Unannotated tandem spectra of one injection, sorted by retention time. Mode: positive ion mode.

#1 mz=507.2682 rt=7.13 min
major: 184.0738, 195.0027, 313.2711, 507.2651 | moderate: 104.1070, 124.9983, 216.9864, 269.0437, 415.2207 | minor: 95.0872, 129.1005, 149.0584, 176.9935, 179.1792, 224.0291, 253.2624, 295.3118, 334.3228, 369.9698, 481.2249, 504.3487, 505.3197

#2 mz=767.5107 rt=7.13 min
major: 767.5109 | moderate: 104.1078, 184.0707 | minor: 180.0258, 221.0868, 258.1185, 288.2612, 323.9536, 385.0144, 444.7136, 454.1581, 484.2507, 485.2673, 509.7197, 523.2201, 533.8761, 556.2564, 596.1693, 622.0226, 622.8770, 648.0049, 765.7828

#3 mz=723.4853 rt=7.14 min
major: 723.4869 | minor: 173.0588, 184.0719, 221.0844, 303.1303, 312.1078, 353.2144, 382.6914, 453.1946, 455.1754, 473.6855, 489.7020, 502.3234, 504.1779, 513.6780, 524.2506, 542.1912, 566.4188, 602.0014, 622.0045, 668.7916, 719.3405

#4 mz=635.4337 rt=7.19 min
major: 635.4333 | minor: 104.1073, 112.1222, 265.1493, 293.1615, 295.3122, 325.6829, 334.1924, 370.1465, 386.0388, 415.0018, 452.8512, 488.4165, 502.2445, 516.6047, 525.1620, 549.7520, 561.2203, 571.1791, 587.2631, 595.1232, 607.6492

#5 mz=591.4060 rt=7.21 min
major: 591.4063 | moderate: 535.2799 | minor: 104.1075, 146.9810, 184.0705, 184.9294, 237.1099, 240.0394, 240.9375, 284.1840, 323.0266, 325.2302, 343.3936, 405.3922, 443.2335, 459.2086, 479.2102, 479.9598, 483.2251, 496.7375, 501.2325, 588.6938

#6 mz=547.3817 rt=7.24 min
major: 547.3813 | moderate: 184.0737, 365.3073, 459.2153 | minor: 104.1076, 155.0070, 173.0207, 185.0714, 197.9863, 208.0063, 242.9379, 314.9838, 339.2876, 366.3046, 403.2085, 441.2105, 460.2178, 477.2291, 478.2232, 485.2686, 500.2671, 502.2831

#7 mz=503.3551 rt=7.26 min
major: 503.3554 | moderate: 125.0013, 181.0266, 184.0726 | minor: 98.9866, 104.1069, 112.9922, 166.0684, 173.0222, 195.0039, 232.9367, 240.0997, 250.8806, 252.9496, 263.1248, 274.1593, 275.1125, 297.1622, 334.3018, 365.3062, 457.9678, 483.2889

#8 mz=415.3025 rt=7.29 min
major: 415.3014 | minor: 104.1049, 138.1426, 151.9248, 159.0063, 177.0133, 179.0527, 195.0509, 229.1219, 236.0173, 240.0950, 254.9758, 262.1761, 264.2458, 267.8783, 274.8745, 287.9473, 345.9321, 347.2400, 354.0598, 396.3157, 413.3248

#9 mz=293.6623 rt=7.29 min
major: 104.1072, 112.9906, 118.9199, 124.9999, 130.9990, 136.9317, 154.9412, 162.9467, 172.9506, 180.9572, 184.0720, 198.9658, 210.9697 | moderate: 105.1116, 138.9273, 159.9488, 185.0735, 192.9586, 213.1238, 216.9747, 240.0968, 255.1411

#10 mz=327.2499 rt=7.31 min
major: 327.2494 | moderate: 107.0825, 112.9900, 118.9244, 143.0803, 145.1052, 158.0392, 192.9499, 196.0975, 197.1412, 209.9536, 233.8942, 241.9985, 244.9060, 247.9855, 251.1263, 267.2306, 268.9153, 280.9433, 305.3587 | minor: 140.9260, 168.0891

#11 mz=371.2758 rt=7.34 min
major: 371.2768 | moderate: 124.0872, 221.0041, 229.9298, 247.9476, 295.2742, 296.2949, 299.9951, 308.9824, 334.9295 | minor: 99.9977, 167.9986, 182.9725, 187.0110, 200.9959, 247.8943, 255.9076, 258.9923, 291.9459, 303.1055, 327.1100, 359.9368

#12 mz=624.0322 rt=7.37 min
major: 622.0282 | moderate: 540.0047 | minor: 248.9785, 269.9359, 289.9401, 331.9497, 333.9467, 351.9608, 353.9516, 393.9710, 413.9755, 415.9720, 455.9848, 457.9758, 475.9921, 477.9859, 541.0034, 558.0170, 624.0333

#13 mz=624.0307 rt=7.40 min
major: 622.0287 | moderate: 540.0053 | minor: 287.9469, 289.9416, 290.9285, 331.9536, 333.9477, 351.9571, 393.9682, 413.9748, 415.9713, 455.9871, 457.9814, 475.9931, 477.9880, 541.0083, 558.0142, 624.0308

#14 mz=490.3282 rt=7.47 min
major: 318.3145, 319.3150, 336.3267, 417.2962, 490.3271 | moderate: 168.9543, 173.0222, 206.2046, 211.0076, 244.9986, 278.9715, 311.0048, 319.3453, 336.0397, 337.3310, 364.8855, 385.1129, 394.9862, 451.7722, 460.4471, 465.2382, 472.3119

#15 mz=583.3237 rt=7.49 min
major: 155.0105, 341.3019 | moderate: 98.9852, 156.0191, 267.2664, 317.0634, 342.3026, 421.2672, 459.2135, 477.2245 | minor: 109.0264, 114.1437, 184.0721, 268.2756, 285.9586, 308.9485, 343.3082, 391.0298, 396.9677, 495.2102, 495.2430, 557.1928

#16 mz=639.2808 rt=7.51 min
major: 373.0177, 477.2307, 495.2413, 639.2804 | moderate: 155.0116, 210.9785, 228.9834, 283.1150, 316.9933, 334.9953, 354.2921, 356.3780, 391.0366, 459.2128, 459.7228, 460.1136, 460.2231, 465.1390, 536.2891, 549.2501, 549.7578, 586.1876

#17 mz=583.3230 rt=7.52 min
major: 155.0094, 341.3026 | moderate: 98.9869, 109.1010, 136.9314, 156.0177, 166.1236, 173.0155, 243.0283, 267.2687, 285.9636, 287.9607, 308.9401, 317.0674, 342.3062, 459.2167, 477.2259, 491.2617, 495.2326, 499.2023, 540.2278, 557.1981

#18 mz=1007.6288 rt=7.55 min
major: 341.3032, 464.3085, 482.3232 | moderate: 155.0118, 310.3080, 342.3074, 421.2693, 483.3250, 524.3691 | minor: 104.1084, 184.0737, 198.0510, 216.0616, 354.2956, 422.2784, 465.3234, 484.3422, 504.3057, 525.3767, 526.3055, 527.2996, 546.3497

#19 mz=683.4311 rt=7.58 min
major: 683.4315 | moderate: 184.0741, 487.2769 | minor: 104.1081, 137.0685, 185.0429, 236.9871, 262.0855, 322.6580, 330.1402, 337.0684, 341.3138, 369.1241, 370.3602, 389.2197, 494.6722, 499.3428, 501.2939, 507.1885, 546.3486, 627.4846, 639.2864

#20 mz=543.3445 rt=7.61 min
major: 104.1074, 487.2781 | moderate: 146.9816, 184.0737, 341.3045, 506.3613 | minor: 124.9989, 136.9309, 162.9462, 210.9669, 240.0997, 342.3063, 459.2200, 477.2281, 488.2815, 495.2368, 506.2888, 507.3652, 513.8036, 514.3082, 524.3716, 543.3455

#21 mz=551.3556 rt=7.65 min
major: 184.0735, 551.3553 | minor: 125.0018, 127.0367, 135.1175, 171.0628, 181.9622, 184.0461, 185.0773, 207.9987, 227.9882, 258.0044, 303.8588, 341.3069, 342.0904, 426.2200, 461.2653, 462.2705, 465.2450, 466.2559, 506.3552, 524.3742

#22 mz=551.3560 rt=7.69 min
major: 184.0731, 551.3550 | moderate: 124.9993 | minor: 104.1071, 133.0702, 163.0243, 185.0765, 207.9975, 246.1026, 288.9584, 390.1401, 437.7376, 445.6763, 446.2427, 463.2492, 481.2585, 482.2644, 495.3157, 499.3234, 506.2932, 519.2639, 548.3647

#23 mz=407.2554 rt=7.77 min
major: 112.9994, 169.0262 | moderate: 136.9289, 154.0202, 170.0280, 273.0461, 340.1265, 342.0084 | minor: 133.0582, 139.0164, 151.0139, 197.0543, 200.9454, 214.0012, 253.1070, 281.1525, 290.1160, 318.1626, 329.9814, 336.0829, 337.0577, 378.8771

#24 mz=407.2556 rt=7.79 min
major: 112.9998, 169.0263 | moderate: 136.9337 | minor: 93.0692, 104.1111, 113.0302, 152.0206, 157.9242, 161.9638, 170.0298, 210.9612, 251.2493, 259.1403, 295.1788, 320.8702, 328.2235, 334.8476, 355.1956, 360.1639, 366.2133, 370.8820, 392.2536

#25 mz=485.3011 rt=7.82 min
major: 176.9914, 445.2662 | moderate: 120.9649, 136.9298, 145.9982, 210.9643, 290.9338, 294.3122, 308.9414, 312.3268, 365.3004, 427.2617, 443.2204, 446.2739, 461.2319, 480.2520 | minor: 118.9213, 150.9450, 158.9786, 192.9588, 195.0029, 479.2404

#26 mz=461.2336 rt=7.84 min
major: 135.0838, 136.9332, 154.9365, 168.9602, 176.9391, 177.0848, 204.9647, 210.9705, 224.9845, 242.9932, 262.2567, 292.0651, 294.3129, 337.1631, 338.1000, 339.9726, 352.8624, 359.1823, 400.0089, 415.1921, 416.2147, 431.1870

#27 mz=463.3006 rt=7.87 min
major: 294.3156 | moderate: 295.3198, 312.3260, 392.2919, 463.3034 | minor: 80.9812, 93.0732, 98.9836, 112.1140, 118.9220, 142.0251, 146.9236, 154.9474, 155.0103, 156.0742, 186.0845, 228.9658, 303.7928, 313.3316, 368.0748, 374.2900, 448.3183

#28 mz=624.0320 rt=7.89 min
major: 622.0298 | moderate: 540.0056 | minor: 289.9419, 331.9522, 351.9584, 393.9706, 413.9743, 415.9720, 455.9867, 457.9851, 475.9937, 477.9905, 478.9961, 541.0086, 558.0149, 624.0336

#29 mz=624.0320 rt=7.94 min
major: 622.0273 | moderate: 540.0046 | minor: 274.9299, 289.9409, 290.9247, 311.9457, 331.9554, 351.9594, 353.9546, 373.9612, 393.9688, 413.9752, 415.9688, 455.9853, 457.9820, 475.9912, 477.9852, 478.9848, 519.9890, 541.0075, 558.0135, 624.0311

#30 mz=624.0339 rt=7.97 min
major: 622.0289 | moderate: 540.0048 | minor: 125.9894, 289.9425, 291.9343, 309.9484, 311.9463, 331.9519, 351.9590, 352.9466, 393.9696, 413.9751, 415.9728, 455.9862, 457.9817, 475.9929, 477.9875, 541.0069, 558.0173, 559.0166, 624.0312

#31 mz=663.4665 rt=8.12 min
major: 663.4650 | moderate: 184.0719 | minor: 168.9598, 179.0448, 184.9594, 202.1069, 229.0889, 262.0249, 282.1448, 290.9305, 317.3861, 331.0854, 352.8441, 426.1028, 479.3416, 489.1911, 516.5460, 528.0850, 589.1694, 617.1891, 622.0241, 622.0737

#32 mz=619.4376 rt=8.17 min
major: 477.9871, 540.0035, 558.0147, 619.4344 | moderate: 184.0726, 289.9380, 351.9589, 373.9587, 393.9686, 413.9767, 415.9727, 455.9860, 475.9905, 541.0087 | minor: 125.9929, 267.9382, 287.9449, 292.9223, 331.9549, 352.9419, 353.9506, 457.9813

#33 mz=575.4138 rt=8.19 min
major: 575.4126 | moderate: 184.0739, 489.2334 | minor: 156.1334, 162.9401, 185.0755, 190.9836, 207.0538, 212.1507, 244.9483, 249.0927, 299.9297, 356.0583, 363.3202, 379.2064, 398.2076, 417.1772, 434.3456, 443.7867, 444.8481, 454.9962, 505.2053

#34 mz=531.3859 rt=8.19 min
major: 531.3851 | moderate: 181.9858, 489.2335 | minor: 147.0872, 154.9395, 159.0062, 211.0564, 227.0045, 241.0552, 277.0000, 310.8813, 339.2246, 369.9546, 372.0015, 373.2732, 415.1959, 442.3080, 473.2471, 475.2048, 490.2650, 495.1242, 519.8570

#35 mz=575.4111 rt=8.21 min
major: 575.4116 | minor: 124.0783, 146.9858, 150.9442, 184.0707, 229.0644, 240.9065, 271.9487, 289.9871, 357.9346, 361.9747, 374.8782, 388.9137, 390.4105, 393.3319, 416.9373, 442.9904, 455.1574, 456.9679, 469.0352, 509.0550, 537.5935

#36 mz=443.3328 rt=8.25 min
major: 443.3350 | moderate: 104.1071, 148.9738, 197.0855, 331.1218, 337.2265, 344.0769, 383.8837 | minor: 136.9210, 140.9947, 178.0026, 198.9310, 199.0657, 206.9311, 218.9413, 233.2223, 239.0911, 247.0840, 257.1225, 306.0967, 307.0201, 390.8559

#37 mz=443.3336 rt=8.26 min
major: 443.3385 | moderate: 141.0917, 226.9585, 229.9696, 277.8858, 295.7197, 356.1231 | minor: 215.1066, 226.8745, 256.0293, 257.8284, 267.8951, 274.0310, 275.1291, 292.8711, 310.8892, 327.1936, 329.9569, 336.9125, 379.9247, 427.8099, 438.7295

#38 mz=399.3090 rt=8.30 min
major: 399.3089 | moderate: 100.9634, 115.9638, 116.9709, 117.9596, 126.9727, 136.9501, 140.9994, 158.9337, 159.9671, 189.9210, 224.9718, 245.0515, 247.0776, 290.9325, 319.9797, 321.2078, 328.9885, 331.2155, 337.9943, 353.0198, 353.9553

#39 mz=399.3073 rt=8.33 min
major: 399.3076 | moderate: 98.9568, 117.1421, 117.9604, 124.9994, 133.9714, 159.9692, 163.0137, 175.9454, 184.0691, 194.9400, 204.9775, 210.9209, 271.9317, 271.9920, 310.3138, 319.3500, 321.2045, 337.2025, 353.9704, 373.9658, 395.9796

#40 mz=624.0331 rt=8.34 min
major: 622.0305 | moderate: 540.0059 | minor: 289.9437, 331.9543, 351.9592, 393.9687, 413.9756, 415.9734, 455.9848, 475.9927, 477.9895, 541.0103, 558.0165, 559.0201, 624.0366

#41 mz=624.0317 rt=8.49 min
major: 622.0286 | moderate: 540.0051 | minor: 269.9406, 287.9469, 289.9421, 291.9357, 331.9553, 351.9589, 393.9697, 413.9770, 415.9717, 455.9865, 457.9812, 475.9908, 477.9884, 541.0085, 558.0165, 624.0323

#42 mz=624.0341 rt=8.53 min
major: 622.0303 | moderate: 540.0063 | minor: 289.9423, 311.9506, 331.9540, 351.9611, 353.9582, 393.9713, 413.9778, 415.9699, 455.9875, 457.9849, 475.9921, 477.9884, 541.0103, 558.0178, 624.0341

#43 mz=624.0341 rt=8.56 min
major: 622.0295 | moderate: 540.0062 | minor: 269.9355, 287.9510, 289.9447, 311.9470, 329.9536, 331.9541, 351.9581, 391.9770, 393.9710, 413.9739, 415.9719, 455.9861, 457.9877, 475.9943, 477.9877, 478.9861, 541.0092, 558.0156, 559.0181, 624.0319

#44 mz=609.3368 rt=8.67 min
major: 609.3409 | minor: 129.0539, 162.9426, 178.1402, 190.0907, 191.1430, 200.9481, 256.2769, 268.0897, 273.0031, 321.1964, 324.0466, 361.1004, 370.1726, 370.2071, 398.9821, 422.3881, 431.1616, 493.2524, 502.0607, 544.8577, 607.3220

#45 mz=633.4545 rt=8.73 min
major: 633.4547 | moderate: 184.0816, 208.1242, 341.1817, 407.7569, 576.3333 | minor: 98.0572, 125.9389, 189.0172, 208.9574, 227.0893, 231.1209, 275.1126, 285.2896, 311.0753, 316.8408, 352.1421, 373.4626, 396.1938, 449.0230, 554.0637, 630.8964

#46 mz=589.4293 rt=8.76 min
major: 589.4305 | minor: 153.0558, 166.0805, 177.1225, 178.1145, 193.0804, 198.9034, 203.0649, 238.8855, 332.9612, 400.4564, 433.7422, 439.1597, 462.2136, 463.0483, 497.2721, 506.2324, 529.3359, 534.1316, 536.2264, 538.2330, 587.3995

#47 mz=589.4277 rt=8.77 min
major: 589.4278 | moderate: 184.0719 | minor: 121.1083, 182.0077, 191.1078, 236.9235, 278.9283, 284.8895, 341.1740, 345.2112, 347.3814, 371.2082, 374.4553, 389.8375, 403.0323, 413.1433, 414.5036, 430.8901, 468.9630, 484.2475, 547.7850, 559.4353

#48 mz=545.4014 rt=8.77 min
major: 545.4004 | moderate: 184.0755, 192.8890, 271.1590, 292.0927, 361.1619, 477.2309, 478.0007, 485.1808, 525.7322 | minor: 145.9673, 167.0022, 177.9999, 210.9325, 275.1223, 305.7660, 317.8970, 340.2194, 341.2365, 358.9037, 494.0055, 510.3412

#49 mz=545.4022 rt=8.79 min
major: 545.4013 | moderate: 349.1830 | minor: 132.0821, 160.9269, 277.9615, 301.3377, 314.1994, 331.9621, 335.8642, 343.1984, 343.6926, 344.1133, 432.1380, 442.9866, 444.0638, 456.7684, 457.9474, 472.0057, 480.3221, 489.8908, 492.1884, 503.3376

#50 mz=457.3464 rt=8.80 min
major: 457.3503 | moderate: 136.9360, 228.9050, 281.0626, 322.8694, 342.2957, 344.2795, 363.2924, 374.8708 | minor: 154.9421, 192.9083, 211.0623, 229.0164, 236.9262, 246.0742, 257.0966, 280.2191, 309.1260, 317.1413, 416.9946, 454.2204, 455.2578

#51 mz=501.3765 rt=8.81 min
major: 501.3727 | moderate: 131.0845, 220.9362, 311.0500, 340.2038, 341.1788, 364.9079 | minor: 139.0048, 191.0112, 195.0731, 214.9486, 282.9006, 342.8924, 343.0472, 353.0195, 356.8514, 371.1660, 386.1599, 401.0764, 416.4746, 451.2134, 481.1249

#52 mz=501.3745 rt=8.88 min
major: 501.3755 | moderate: 306.1622 | minor: 136.0616, 142.9565, 158.9586, 173.9524, 229.0826, 250.9935, 254.9184, 265.0680, 266.1610, 266.9799, 275.0261, 285.9514, 286.0793, 296.9591, 301.6969, 305.1586, 329.8296, 333.1631, 378.1491, 413.1020

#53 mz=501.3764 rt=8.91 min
major: 501.3748 | moderate: 134.1050, 166.0903, 218.0028, 233.0033, 248.0075, 321.0699, 478.3225 | minor: 118.9215, 184.0727, 206.1384, 234.0465, 234.9303, 241.9088, 281.1829, 299.8749, 375.1717, 391.2689, 405.2766, 409.0313, 414.8969, 499.2591

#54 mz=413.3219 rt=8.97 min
major: 413.3220 | moderate: 150.9499, 242.9960, 339.2159, 354.2239 | minor: 112.0209, 124.9978, 128.9332, 147.1113, 154.9503, 181.0473, 186.9674, 190.1593, 199.0624, 211.0158, 217.1041, 234.8749, 275.8781, 284.8989, 321.1049, 370.0234, 411.3377

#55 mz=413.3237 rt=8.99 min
major: 413.3210 | moderate: 128.9876, 339.2208 | minor: 68.9595, 79.9527, 133.0629, 163.0148, 180.9523, 181.0073, 204.9715, 211.0600, 219.9640, 224.9119, 225.9009, 275.0427, 301.7974, 309.8367, 340.2237, 355.8745, 383.1738, 384.2342, 391.7056

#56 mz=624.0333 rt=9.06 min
major: 622.0296 | moderate: 540.0050 | minor: 125.9915, 274.9327, 289.9467, 290.9280, 331.9529, 333.9506, 351.9600, 373.9620, 393.9695, 395.9704, 413.9758, 415.9727, 455.9893, 457.9802, 475.9926, 477.9882, 478.9934, 541.0076, 558.0154, 624.0327

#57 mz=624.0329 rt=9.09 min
major: 622.0298 | moderate: 540.0045 | minor: 125.9910, 331.9527, 351.9593, 353.9544, 393.9690, 413.9751, 415.9701, 455.9870, 457.9809, 475.9928, 477.9874, 541.0126, 558.0178, 559.0195, 624.0352

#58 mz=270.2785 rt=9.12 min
major: 270.2769 | moderate: 96.9957, 117.1118, 120.0809, 125.0112, 135.1069, 137.0161, 148.0849, 149.1145, 158.8834, 159.0691, 162.9123, 173.0997, 184.0456, 194.0266, 199.1553, 206.9267, 220.8829 | minor: 139.8897, 195.0314, 212.0870, 228.2461

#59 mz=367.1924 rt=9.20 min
major: 367.1944 | moderate: 110.9764, 133.0292, 166.0334, 179.0310, 185.0455, 231.0689, 240.8383, 249.0768, 276.8691, 281.1758, 317.1956, 319.2321, 320.2316 | minor: 106.0714, 163.0365, 173.0766, 191.0400, 243.1107, 282.1775, 291.1538, 299.1910

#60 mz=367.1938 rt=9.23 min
major: 367.1927 | moderate: 105.0025, 191.0386 | minor: 110.9765, 117.0687, 134.9219, 137.0253, 143.0388, 173.1359, 179.0361, 187.0083, 197.0494, 209.0493, 213.0938, 220.0879, 227.0552, 237.0797, 249.0815, 259.1010, 262.1148, 283.0880, 311.1306

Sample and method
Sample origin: Homo sapiens
Instrument: maXis
Preparation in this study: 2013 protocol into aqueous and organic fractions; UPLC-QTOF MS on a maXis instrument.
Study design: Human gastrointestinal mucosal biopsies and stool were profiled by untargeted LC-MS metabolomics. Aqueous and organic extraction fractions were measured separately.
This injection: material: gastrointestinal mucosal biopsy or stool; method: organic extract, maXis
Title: Human dataset
Accession: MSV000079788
